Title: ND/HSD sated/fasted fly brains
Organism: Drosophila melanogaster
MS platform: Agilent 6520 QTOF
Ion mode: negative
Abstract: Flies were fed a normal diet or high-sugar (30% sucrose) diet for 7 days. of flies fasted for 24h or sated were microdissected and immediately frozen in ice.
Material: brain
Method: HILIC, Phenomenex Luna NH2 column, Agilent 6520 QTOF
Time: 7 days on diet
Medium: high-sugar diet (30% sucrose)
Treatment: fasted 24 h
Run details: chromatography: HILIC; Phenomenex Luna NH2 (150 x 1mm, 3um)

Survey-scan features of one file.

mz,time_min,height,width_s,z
210.925,0.23,2.9e3,82,-
116.964,0.25,2.2e3,8,-
248.972,1.11,4.1e3,44,-
1040.041,1.56,2.4e4,4,1
623.572,1.56,1.4e4,9,-
651.603,1.56,1.0e4,9,1
624.566,1.63,1.2e4,11,1
595.541,1.63,6.0e3,11,-
596.534,1.63,5.3e3,12,-
653.300,1.63,2.2e3,12,1
697.295,1.65,3.2e4,12,1
423.326,1.66,5.3e3,8,1
447.133,1.66,4.3e3,13,-
596.334,1.66,3.2e3,10,1
564.541,1.68,1.6e4,8,1
563.550,1.68,1.2e4,8,-
564.343,1.68,8.0e3,11,1
536.510,1.68,7.7e3,7,1
591.582,1.68,7.0e3,7,1
535.518,1.68,6.6e3,8,-
580.338,1.68,5.5e3,9,1
165.040,1.68,3.8e3,13,1
336.327,1.70,2.6e4,8,1
205.160,1.70,1.1e4,9,1
572.486,1.70,8.2e3,9,-
627.558,1.70,6.9e3,14,1
313.078,1.70,3.6e3,12,-
308.294,1.70,3.5e3,8,1
280.265,1.71,3.7e5,8,1
282.277,1.71,2.2e4,8,-
600.518,1.71,1.7e4,9,1
599.528,1.71,1.2e4,10,-
205.159,1.71,1.0e4,9,1
157.123,1.71,9.4e3,11,1
300.270,1.71,9.3e3,8,1
571.495,1.71,7.0e3,9,-
573.490,1.71,5.5e3,9,-
283.277,1.71,5.2e3,6,-
574.487,1.71,4.6e3,9,-
426.357,1.71,3.6e3,11,1
366.337,1.71,3.5e3,7,-
402.314,1.71,2.4e3,6,-
415.306,1.71,2.1e3,5,-
278.248,1.73,5.3e4,7,1
59.015,1.73,2.4e4,9,-
186.113,1.73,1.3e4,8,1
671.267,1.73,1.2e4,10,1
323.234,1.73,8.8e3,7,1
254.248,1.73,4.5e3,8,-
413.290,1.73,4.1e3,8,1
544.452,1.73,2.3e3,8,1
377.220,1.75,7.9e3,6,1
372.277,1.75,6.8e3,6,-
332.234,1.75,5.5e3,6,-
340.284,1.75,5.3e3,8,-
339.231,1.75,4.2e3,8,-
330.221,1.75,4.0e3,6,1
295.245,1.75,3.4e3,16,-
348.229,1.75,3.4e3,6,-
387.273,1.75,2.1e3,7,-
816.572,1.76,4.7e4,6,1
842.586,1.76,3.8e4,7,1
844.597,1.76,3.2e4,5,1
356.280,1.76,2.4e4,6,1
840.573,1.76,2.0e4,6,1
354.264,1.76,1.6e4,6,1
820.577,1.76,1.5e4,33,1
814.557,1.76,1.3e4,11,1
341.244,1.76,9.4e3,4,1
838.558,1.76,3.4e3,10,1
830.607,1.76,2.4e3,5,-
659.474,1.76,2.3e3,5,1
804.574,1.76,2.2e3,6,-
342.253,1.76,2.2e3,14,-
790.555,1.78,1.7e4,10,1
788.543,1.78,5.6e3,10,1
370.260,1.78,3.4e3,44,-
445.199,1.78,3.0e3,24,-
764.532,1.78,2.6e3,29,1
421.155,1.78,2.2e3,12,-
794.554,1.80,3.5e3,33,-
738.507,1.86,2.1e4,7,1
845.596,1.86,9.1e3,29,-
736.491,1.86,4.9e3,6,1
661.521,1.86,2.4e3,9,1
698.494,1.86,2.1e3,5,-
695.311,1.88,6.3e4,29,1
742.538,1.88,4.8e4,8,1
740.522,1.88,4.1e4,7,1
726.543,1.88,3.8e4,7,1
728.558,1.88,3.6e4,13,1
714.507,1.88,2.9e4,7,1
716.522,1.88,2.2e4,7,1
712.491,1.88,1.3e4,6,1
687.543,1.88,1.1e4,14,-
659.511,1.88,6.9e3,11,1
688.537,1.88,5.8e3,13,1
702.540,1.88,3.3e3,11,1
686.481,1.88,2.4e3,4,-
624.562,1.91,7.4e3,28,-
